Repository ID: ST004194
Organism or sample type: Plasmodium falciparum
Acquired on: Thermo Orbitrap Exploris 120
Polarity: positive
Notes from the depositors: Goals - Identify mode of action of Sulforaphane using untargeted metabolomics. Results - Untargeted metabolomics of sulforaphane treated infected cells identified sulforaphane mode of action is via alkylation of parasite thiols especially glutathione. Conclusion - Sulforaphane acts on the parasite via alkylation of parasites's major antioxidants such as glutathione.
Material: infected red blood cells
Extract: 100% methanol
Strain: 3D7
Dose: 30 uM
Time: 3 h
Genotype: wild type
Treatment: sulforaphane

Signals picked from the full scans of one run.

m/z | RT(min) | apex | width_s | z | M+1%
636.903 | 2.51 | 1.8e6 | 5 | - | -
612.557 | 2.51 | 1.3e6 | 15 | - | -
89.955 | 2.51 | 1.2e6 | 31 | - | -
662.573 | 2.51 | 8.9e5 | 19 | - | -
687.576 | 2.52 | 1.5e6 | 15 | - | -
680.329 | 2.52 | 1.4e6 | 10 | - | -
641.628 | 2.52 | 1.3e6 | 14 | - | -
780.114 | 2.52 | 1.2e6 | 6 | - | -
807.506 | 2.52 | 9.5e5 | 7 | - | -
797.588 | 2.54 | 1.6e6 | 54 | - | -
646.297 | 2.54 | 1.5e6 | 10 | - | -
710.449 | 2.54 | 1.4e6 | 9 | - | -
661.530 | 2.54 | 1.1e6 | 8 | - | -
711.548 | 2.54 | 9.2e5 | 5 | - | -
650.012 | 2.55 | 2.2e6 | 28 | - | -
822.601 | 2.55 | 1.5e6 | 49 | 1 | 56
757.975 | 2.55 | 1.4e6 | 14 | - | -
685.989 | 2.55 | 1.4e6 | 12 | - | -
698.440 | 2.55 | 1.3e6 | 5 | - | -
664.237 | 2.55 | 1.1e6 | 7 | - | -
707.146 | 2.55 | 9.7e5 | 6 | - | -
771.574 | 2.57 | 2.3e6 | 47 | - | -
758.100 | 2.57 | 1.9e6 | 24 | - | -
692.524 | 2.57 | 1.6e6 | 45 | - | -
697.440 | 2.57 | 1.5e6 | 10 | - | -
87.288 | 2.57 | 1.5e6 | 53 | - | -
744.245 | 2.57 | 1.5e6 | 13 | - | -
785.742 | 2.57 | 1.5e6 | 25 | - | -
681.097 | 2.57 | 1.4e6 | 6 | - | -
610.541 | 2.57 | 1.4e6 | 28 | - | -
81.507 | 2.57 | 1.4e6 | 53 | - | -
628.399 | 2.57 | 1.3e6 | 6 | - | -
623.596 | 2.57 | 1.3e6 | 6 | - | -
802.253 | 2.57 | 1.2e6 | 13 | - | -
609.988 | 2.57 | 1.1e6 | 7 | - | -
746.969 | 2.57 | 1.0e6 | 9 | - | -
796.749 | 2.57 | 8.8e5 | 9 | - | -
654.515 | 2.58 | 2.0e6 | 8 | - | -
640.496 | 2.58 | 1.5e6 | 10 | - | -
813.133 | 2.58 | 1.5e6 | 10 | - | -
660.418 | 2.58 | 1.4e6 | 11 | - | -
716.558 | 2.58 | 1.4e6 | 53 | - | -
774.861 | 2.58 | 1.3e6 | 5 | - | -
624.395 | 2.58 | 1.3e6 | 5 | - | -
715.450 | 2.58 | 9.4e5 | 10 | - | -
710.337 | 2.60 | 2.0e6 | 14 | - | -
700.664 | 2.60 | 1.2e6 | 7 | - | -
734.462 | 2.61 | 2.2e6 | 19 | - | -
645.609 | 2.61 | 2.2e6 | 10 | - | -
652.504 | 2.61 | 2.1e6 | 24 | - | -
644.316 | 2.61 | 2.0e6 | 15 | - | -
667.723 | 2.61 | 1.7e6 | 16 | - | -
614.390 | 2.61 | 1.7e6 | 11 | - | -
618.893 | 2.61 | 1.6e6 | 14 | - | -
631.734 | 2.61 | 1.6e6 | 5 | - | -
709.891 | 2.61 | 1.4e6 | 4 | - | -
651.858 | 2.61 | 1.4e6 | 9 | - | -
668.422 | 2.61 | 1.3e6 | 25 | - | -
796.873 | 2.61 | 1.3e6 | 10 | - | -
681.055 | 2.61 | 1.1e6 | 11 | - | -
728.559 | 2.61 | 8.9e5 | 55 | - | -
623.495 | 2.63 | 2.2e6 | 22 | - | -
671.424 | 2.63 | 1.9e6 | 17 | - | -
744.356 | 2.63 | 1.8e6 | 28 | - | -
788.495 | 2.63 | 1.7e6 | 7 | - | -
739.576 | 2.63 | 1.6e6 | 17 | - | -
714.783 | 2.63 | 1.6e6 | 11 | - | -
768.590 | 2.63 | 1.6e6 | 37 | - | -
640.223 | 2.63 | 1.5e6 | 27 | - | -
628.215 | 2.63 | 1.3e6 | 5 | - | -
641.308 | 2.63 | 1.2e6 | 6 | - | -
759.142 | 2.63 | 1.1e6 | 9 | - | -
671.314 | 2.64 | 2.4e6 | 23 | - | -
792.554 | 2.64 | 2.1e6 | 77 | - | -
796.623 | 2.64 | 2.0e6 | 17 | - | -
724.956 | 2.64 | 1.9e6 | 11 | - | -
614.590 | 2.64 | 1.8e6 | 5 | - | -
719.577 | 2.64 | 1.5e6 | 10 | - | -
802.126 | 2.64 | 1.4e6 | 16 | - | -
702.563 | 2.64 | 1.2e6 | 37 | 2 | 109
846.150 | 2.64 | 1.1e6 | 8 | - | -
685.878 | 2.66 | 2.0e6 | 32 | - | -
796.498 | 2.66 | 1.5e6 | 17 | - | -
689.736 | 2.66 | 1.2e6 | 10 | - | -
764.034 | 2.66 | 1.2e6 | 17 | - | -
799.604 | 2.66 | 9.3e5 | 60 | - | -
739.465 | 2.67 | 2.4e6 | 14 | - | -
714.894 | 2.67 | 2.3e6 | 16 | - | -
676.206 | 2.67 | 2.2e6 | 15 | - | -
675.926 | 2.67 | 2.1e6 | 17 | - | -
636.804 | 2.67 | 1.9e6 | 18 | - | -
632.492 | 2.67 | 1.8e6 | 14 | - | -
719.453 | 2.67 | 1.8e6 | 9 | 3 | 117
666.422 | 2.67 | 1.7e6 | 7 | - | -
739.353 | 2.67 | 1.6e6 | 25 | 3 | 117
708.447 | 2.67 | 1.5e6 | 8 | - | -
714.200 | 2.67 | 1.5e6 | 18 | - | -
758.223 | 2.67 | 1.4e6 | 27 | - | -
614.490 | 2.67 | 1.4e6 | 14 | - | -
646.855 | 2.67 | 1.2e6 | 15 | - | -
710.114 | 2.69 | 2.4e6 | 5 | 3 | 78
689.134 | 2.69 | 2.1e6 | 13 | - | -
627.497 | 2.69 | 2.1e6 | 9 | - | -
641.517 | 2.69 | 2.0e6 | 26 | - | -
648.501 | 2.69 | 2.0e6 | 13 | - | -
704.999 | 2.69 | 2.0e6 | 15 | 3 | 124
648.228 | 2.69 | 1.9e6 | 13 | - | -
646.409 | 2.69 | 1.9e6 | 20 | 3 | 87
695.215 | 2.69 | 1.8e6 | 22 | - | -
734.795 | 2.69 | 1.6e6 | 14 | - | -
729.568 | 2.69 | 1.5e6 | 29 | - | -
790.995 | 2.69 | 1.5e6 | 20 | - | -
791.371 | 2.69 | 1.4e6 | 7 | - | -
791.244 | 2.69 | 1.3e6 | 8 | - | -
668.605 | 2.69 | 1.1e6 | 6 | - | -
818.636 | 2.69 | 1.0e6 | 11 | - | -
636.586 | 2.69 | 9.2e5 | 9 | - | -
713.950 | 2.69 | 8.6e5 | 8 | - | -
698.139 | 2.71 | 2.4e6 | 19 | - | -
724.789 | 2.71 | 2.1e6 | 18 | - | -
707.046 | 2.71 | 2.0e6 | 24 | - | -
702.543 | 2.71 | 2.0e6 | 25 | - | -
661.419 | 2.71 | 1.8e6 | 17 | - | -
656.081 | 2.71 | 1.8e6 | 27 | - | -
715.750 | 2.71 | 1.7e6 | 14 | - | -
711.347 | 2.71 | 1.4e6 | 17 | - | -
725.207 | 2.71 | 1.4e6 | 5 | - | -
678.507 | 2.71 | 1.3e6 | 45 | - | -
628.581 | 2.71 | 1.3e6 | 6 | - | -
730.015 | 2.71 | 1.2e6 | 11 | - | -
693.838 | 2.72 | 2.3e6 | 23 | - | -
665.865 | 2.72 | 2.2e6 | 16 | 3 | 113
702.442 | 2.72 | 2.1e6 | 13 | - | -
651.412 | 2.72 | 2.0e6 | 21 | - | -
684.731 | 2.72 | 2.0e6 | 20 | - | -
742.573 | 2.72 | 1.9e6 | 57 | - | -
636.313 | 2.72 | 1.7e6 | 34 | - | -
661.530 | 2.72 | 1.7e6 | 7 | - | -
715.229 | 2.72 | 1.6e6 | 15 | - | -
754.029 | 2.72 | 1.5e6 | 9 | - | -
631.956 | 2.72 | 1.3e6 | 14 | - | -
768.982 | 2.72 | 1.2e6 | 17 | - | -
632.219 | 2.72 | 1.1e6 | 14 | - | -
705.110 | 2.74 | 2.3e6 | 15 | - | -
671.523 | 2.74 | 2.3e6 | 15 | 2 | 118
752.597 | 2.74 | 2.2e6 | 8 | - | -
680.830 | 2.74 | 2.2e6 | 13 | - | -
729.681 | 2.74 | 2.1e6 | 30 | - | -
697.940 | 2.74 | 2.0e6 | 8 | - | -
724.901 | 2.74 | 1.8e6 | 16 | - | -
707.146 | 2.74 | 1.7e6 | 13 | - | -
672.225 | 2.74 | 1.7e6 | 8 | - | -
785.492 | 2.74 | 1.6e6 | 7 | - | -
675.426 | 2.74 | 1.6e6 | 15 | 3 | 192
758.525 | 2.74 | 1.2e6 | 17 | 2 | 117
706.845 | 2.74 | 1.1e6 | 23 | - | -
720.231 | 2.74 | 1.0e6 | 8 | - | -
632.302 | 2.75 | 2.2e6 | 16 | - | -
641.740 | 2.75 | 2.2e6 | 11 | - | -
698.240 | 2.75 | 2.1e6 | 27 | - | -
695.773 | 2.75 | 2.0e6 | 12 | - | -
620.303 | 2.75 | 1.7e6 | 15 | - | -
698.340 | 2.75 | 1.6e6 | 11 | - | -
851.907 | 2.75 | 1.5e6 | 5 | - | -
769.231 | 2.75 | 1.5e6 | 16 | - | -
747.219 | 2.75 | 1.5e6 | 16 | - | -
631.845 | 2.75 | 1.4e6 | 24 | - | -
802.001 | 2.75 | 1.4e6 | 10 | - | -
901.561 | 2.75 | 1.1e6 | 8 | - | -
636.736 | 2.77 | 2.2e6 | 14 | - | -
676.526 | 2.77 | 2.2e6 | 10 | - | -
710.002 | 2.77 | 1.8e6 | 29 | - | -
702.944 | 2.77 | 1.8e6 | 22 | - | -
640.314 | 2.77 | 1.8e6 | 26 | - | -
807.629 | 2.77 | 1.4e6 | 9 | - | -
614.691 | 2.77 | 1.4e6 | 7 | - | -
752.472 | 2.77 | 1.3e6 | 27 | - | -
743.578 | 2.77 | 1.2e6 | 44 | - | -
622.062 | 2.77 | 1.2e6 | 9 | - | -
824.139 | 2.77 | 1.0e6 | 13 | - | -
715.340 | 2.77 | 1.0e6 | 5 | - | -
693.938 | 2.78 | 2.2e6 | 23 | - | -
652.595 | 2.78 | 2.0e6 | 11 | - | -
623.094 | 2.78 | 2.0e6 | 5 | - | -
631.733 | 2.78 | 1.9e6 | 10 | - | -
656.507 | 2.78 | 1.5e6 | 16 | - | -
719.673 | 2.78 | 1.4e6 | 7 | 3 | 129
724.565 | 2.78 | 1.3e6 | 12 | - | -
715.851 | 2.78 | 1.2e6 | 8 | - | -
780.239 | 2.78 | 1.1e6 | 14 | - | -
646.297 | 2.78 | 1.0e6 | 12 | 3 | 170
769.107 | 2.78 | 9.5e5 | 7 | - | -
705.557 | 2.78 | 9.0e5 | 10 | - | -
725.012 | 2.80 | 1.7e6 | 15 | - | -
660.326 | 2.80 | 1.6e6 | 7 | - | -
652.321 | 2.80 | 1.6e6 | 8 | - | -
749.248 | 2.80 | 1.6e6 | 14 | - | -
619.093 | 2.80 | 1.6e6 | 6 | - | -
641.628 | 2.80 | 1.5e6 | 8 | - | -
618.993 | 2.80 | 1.5e6 | 24 | - | -
763.478 | 2.80 | 1.5e6 | 7 | - | -
689.735 | 2.80 | 1.3e6 | 14 | - | -
729.591 | 2.80 | 1.2e6 | 60 | - | -
697.440 | 2.80 | 1.1e6 | 16 | - | -
709.890 | 2.80 | 1.1e6 | 14 | - | -
690.323 | 2.81 | 2.4e6 | 9 | - | -
641.206 | 2.81 | 2.2e6 | 15 | - | -
719.898 | 2.81 | 2.0e6 | 27 | - | -
663.320 | 2.81 | 1.8e6 | 20 | - | -
694.138 | 2.81 | 1.7e6 | 7 | - | -
729.792 | 2.81 | 1.7e6 | 25 | - | -
664.329 | 2.81 | 1.5e6 | 13 | - | -
653.913 | 2.83 | 2.4e6 | 5 | - | -
791.121 | 2.83 | 2.2e6 | 15 | - | -
681.097 | 2.83 | 2.1e6 | 13 | - | -
614.390 | 2.83 | 1.9e6 | 9 | - | -
731.578 | 2.83 | 1.8e6 | 106 | - | -
618.792 | 2.83 | 1.8e6 | 21 | - | -
651.635 | 2.83 | 1.7e6 | 22 | - | -
708.545 | 2.83 | 1.7e6 | 60 | - | -
730.461 | 2.83 | 1.7e6 | 11 | - | -
656.232 | 2.83 | 1.5e6 | 9 | - | -
747.094 | 2.83 | 1.1e6 | 7 | - | -
702.744 | 2.83 | 1.1e6 | 10 | - | -
802.126 | 2.83 | 1.1e6 | 5 | - | -
722.561 | 2.83 | 1.1e6 | 35 | - | -
807.755 | 2.83 | 1.0e6 | 8 | - | -
663.219 | 2.84 | 2.3e6 | 8 | - | -
680.929 | 2.84 | 2.1e6 | 7 | - | -
652.230 | 2.84 | 1.9e6 | 20 | - | -
754.363 | 2.84 | 1.8e6 | 6 | - | -
705.445 | 2.84 | 1.5e6 | 27 | - | -
628.398 | 2.84 | 1.4e6 | 5 | - | -
715.229 | 2.84 | 1.3e6 | 7 | - | -
707.246 | 2.84 | 1.3e6 | 10 | - | -
791.245 | 2.84 | 1.1e6 | 8 | - | -
779.987 | 2.84 | 1.1e6 | 17 | - | -
760.656 | 2.84 | 9.3e5 | 51 | - | -
838.560 | 2.84 | 8.7e5 | 4 | - | -
785.491 | 2.84 | 8.6e5 | 11 | - | -
770.605 | 2.84 | 7.4e5 | 32 | - | -
660.973 | 2.86 | 2.2e6 | 7 | - | -
654.514 | 2.86 | 1.8e6 | 8 | - | -
651.523 | 2.86 | 1.8e6 | 23 | - | -
749.360 | 2.86 | 1.3e6 | 5 | - | -
714.783 | 2.86 | 1.3e6 | 9 | - | -
741.717 | 2.86 | 9.7e5 | 11 | - | -
90.067 | 2.86 | 7.7e5 | 46 | - | -
644.500 | 2.87 | 2.2e6 | 6 | - | -
798.601 | 2.87 | 1.8e6 | 55 | - | -
711.448 | 2.87 | 1.7e6 | 13 | - | -
671.424 | 2.87 | 1.5e6 | 10 | - | -
203.085 | 2.87 | 1.4e6 | 94 | - | -
719.577 | 2.87 | 1.1e6 | 11 | - | -
648.501 | 2.89 | 1.6e6 | 5 | - | -
646.409 | 2.89 | 1.5e6 | 9 | - | -
656.324 | 2.89 | 1.4e6 | 7 | - | -
672.516 | 2.89 | 1.3e6 | 6 | - | -
352.321 | 2.89 | 9.1e5 | 26 | - | -
636.847 | 2.89 | 8.5e5 | 5 | - | -
711.549 | 2.89 | 8.1e5 | 4 | - | -
631.900 | 2.90 | 1.6e6 | 9 | - | -
754.141 | 2.90 | 1.3e6 | 15 | - | -
760.513 | 2.90 | 9.6e5 | 7 | - | -
685.334 | 2.90 | 8.9e5 | 15 | - | -
751.548 | 2.92 | 6.1e5 | 4 | - | -
702.643 | 2.93 | 1.9e6 | 29 | - | -
680.329 | 2.93 | 1.8e6 | 21 | - | -
724.901 | 2.93 | 1.6e6 | 8 | - | -
851.531 | 2.93 | 1.6e6 | 18 | - | -
650.113 | 2.93 | 1.4e6 | 10 | - | -
689.134 | 2.93 | 1.2e6 | 13 | - | -
695.773 | 2.93 | 8.4e5 | 10 | - | -
660.599 | 2.93 | 6.3e5 | 9 | - | -
538.520 | 2.93 | 6.0e5 | 7 | - | -
613.417 | 2.93 | 5.9e5 | 6 | - | -
82.953 | 2.95 | 1.7e6 | 58 | - | -
739.576 | 2.95 | 1.6e6 | 15 | - | -
632.491 | 2.95 | 1.4e6 | 19 | - | -
291.253 | 2.95 | 1.3e6 | 24 | - | -
759.142 | 2.95 | 1.2e6 | 13 | - | -
648.593 | 2.95 | 1.1e6 | 8 | - | -
706.945 | 2.95 | 1.0e6 | 19 | - | -
364.342 | 2.95 | 7.2e5 | 24 | - | -
690.769 | 2.96 | 2.1e6 | 9 | - | -
660.326 | 2.96 | 1.6e6 | 8 | - | -
729.905 | 2.96 | 1.3e6 | 8 | - | -
684.431 | 2.96 | 1.1e6 | 7 | - | -
664.419 | 2.98 | 2.1e6 | 8 | - | -
689.560 | 2.98 | 2.1e6 | 43 | 1 | 35
651.412 | 2.98 | 1.6e6 | 8 | - | -
734.463 | 2.98 | 1.4e6 | 5 | - | -
702.443 | 2.98 | 1.3e6 | 10 | - | -
691.511 | 2.98 | 1.1e6 | 25 | - | -
686.572 | 2.98 | 7.0e5 | 13 | - | -
616.209 | 2.98 | 6.9e5 | 10 | - | -
81.731 | 2.99 | 2.3e6 | 121 | - | -
656.598 | 2.99 | 1.6e6 | 16 | - | -
761.634 | 2.99 | 1.6e6 | 28 | - | -
612.389 | 2.99 | 1.4e6 | 7 | - | -
78.176 | 2.99 | 1.1e6 | 61 | - | -
717.591 | 2.99 | 8.7e5 | 25 | - | -
706.594 | 2.99 | 8.2e5 | 35 | - | -
354.337 | 2.99 | 6.8e5 | 11 | - | -
184.073 | 3.01 | 1.3e6 | 92 | - | -
715.851 | 3.01 | 1.2e6 | 7 | - | -
818.762 | 3.01 | 9.5e5 | 10 | - | -
646.744 | 3.01 | 9.3e5 | 9 | - | -
754.029 | 3.01 | 8.4e5 | 12 | - | -
618.793 | 3.01 | 7.6e5 | 4 | - | -
680.538 | 3.02 | 1.5e6 | 7 | - | -
308.280 | 3.02 | 1.4e6 | 33 | - | -
680.930 | 3.02 | 1.3e6 | 5 | - | -
203.081 | 3.02 | 1.2e6 | 49 | - | -
676.206 | 3.02 | 1.0e6 | 7 | 3 | 109
758.224 | 3.02 | 1.0e6 | 5 | - | -
704.999 | 3.02 | 5.7e5 | 7 | - | -
628.398 | 3.04 | 1.7e6 | 6 | - | -
734.613 | 3.04 | 8.0e5 | 31 | - | -
660.144 | 3.04 | 7.8e5 | 8 | - | -
652.322 | 3.07 | 1.6e6 | 5 | - | -
603.535 | 3.07 | 6.7e5 | 9 | - | -
829.515 | 3.07 | 5.7e5 | 6 | - | -
724.902 | 3.08 | 8.7e5 | 6 | - | -
654.515 | 3.08 | 8.1e5 | 8 | - | -
707.247 | 3.08 | 5.6e5 | 7 | - | -
649.811 | 3.10 | 2.0e6 | 6 | - | -
760.643 | 3.10 | 1.8e6 | 103 | - | -
791.244 | 3.10 | 1.0e6 | 10 | - | -
715.228 | 3.10 | 9.6e5 | 9 | - | -
672.127 | 3.10 | 7.9e5 | 8 | - | -
632.218 | 3.10 | 7.8e5 | 14 | - | -
748.529 | 3.10 | 6.6e5 | 19 | - | -
685.233 | 3.11 | 1.3e6 | 8 | - | -
698.039 | 3.11 | 1.2e6 | 15 | - | -
680.985 | 3.11 | 1.1e6 | 16 | - | -
734.625 | 3.11 | 8.2e5 | 89 | - | -
698.440 | 3.11 | 7.0e5 | 6 | - | -
760.669 | 3.11 | 5.7e5 | 6 | - | -
426.358 | 3.13 | 2.0e6 | 29 | 1 | 31
761.634 | 3.13 | 1.7e6 | 6 | - | -
627.597 | 3.13 | 1.3e6 | 6 | - | -
760.475 | 3.13 | 7.7e5 | 6 | - | -
635.544 | 3.13 | 6.1e5 | 11 | - | -
698.139 | 3.13 | 5.9e5 | 6 | - | -
688.343 | 3.13 | 5.5e5 | 10 | - | -
428.373 | 3.14 | 1.3e6 | 26 | - | -
718.573 | 3.14 | 9.0e5 | 87 | - | -
672.425 | 3.14 | 7.3e5 | 10 | - | -
523.359 | 3.14 | 7.2e5 | 19 | - | -
724.566 | 3.14 | 7.1e5 | 8 | - | -
749.136 | 3.14 | 6.9e5 | 7 | - | -
766.559 | 3.14 | 6.5e5 | 5 | - | -
718.594 | 3.14 | 6.2e5 | 16 | - | -
760.500 | 3.14 | 5.4e5 | 5 | - | -
81.842 | 3.14 | 4.3e5 | 15 | - | -
448.342 | 3.14 | 3.9e5 | 5 | - | -
684.932 | 3.16 | 1.4e6 | 10 | - | -
656.325 | 3.16 | 8.9e5 | 11 | - | -
791.120 | 3.16 | 8.8e5 | 6 | - | -
744.133 | 3.16 | 8.3e5 | 6 | - | -
660.417 | 3.16 | 7.3e5 | 5 | - | -
640.223 | 3.16 | 7.1e5 | 17 | - | -
664.330 | 3.16 | 7.1e5 | 11 | - | -
83.064 | 3.16 | 7.0e5 | 138 | - | -
656.193 | 3.16 | 6.8e5 | 5 | - | -
680.830 | 3.16 | 5.6e5 | 12 | - | -
730.594 | 3.16 | 5.2e5 | 27 | - | -
670.867 | 3.17 | 1.2e6 | 6 | - | -
689.234 | 3.17 | 1.1e6 | 6 | - | -
711.447 | 3.17 | 9.0e5 | 4 | - | -
760.513 | 3.17 | 8.0e5 | 17 | - | -
632.100 | 3.17 | 7.5e5 | 14 | - | -
690.770 | 3.17 | 7.4e5 | 6 | - | -
680.930 | 3.17 | 6.5e5 | 9 | - | -
303.289 | 3.17 | 5.4e5 | 7 | - | -
510.392 | 3.17 | 5.1e5 | 12 | - | -
145.122 | 3.17 | 4.7e5 | 9 | - | -
84.845 | 3.17 | 4.0e5 | 14 | - | -
522.356 | 3.19 | 1.9e6 | 25 | - | -
268.212 | 3.19 | 8.9e5 | 21 | - | -
685.541 | 3.19 | 8.8e5 | 7 | - | -
675.647 | 3.19 | 7.7e5 | 17 | - | -
761.647 | 3.19 | 7.0e5 | 12 | - | -
649.633 | 3.19 | 6.8e5 | 12 | - | -
336.326 | 3.19 | 4.7e5 | 13 | - | -
441.271 | 3.19 | 4.1e5 | 5 | - | -
693.637 | 3.20 | 1.2e6 | 10 | - | -
524.371 | 3.20 | 8.8e5 | 27 | - | -
651.523 | 3.20 | 8.4e5 | 6 | - | -
401.346 | 3.20 | 7.9e5 | 18 | - | -
424.342 | 3.20 | 7.0e5 | 16 | - | -
692.437 | 3.20 | 6.5e5 | 7 | - | -
538.519 | 3.20 | 6.4e5 | 15 | - | -
769.592 | 3.20 | 3.5e5 | 6 | - | -
151.096 | 3.22 | 1.6e6 | 16 | - | -
644.226 | 3.22 | 1.1e6 | 18 | - | -
133.086 | 3.22 | 8.1e5 | 13 | - | -
480.309 | 3.22 | 6.6e5 | 10 | - | -
482.324 | 3.22 | 4.3e5 | 7 | - | -
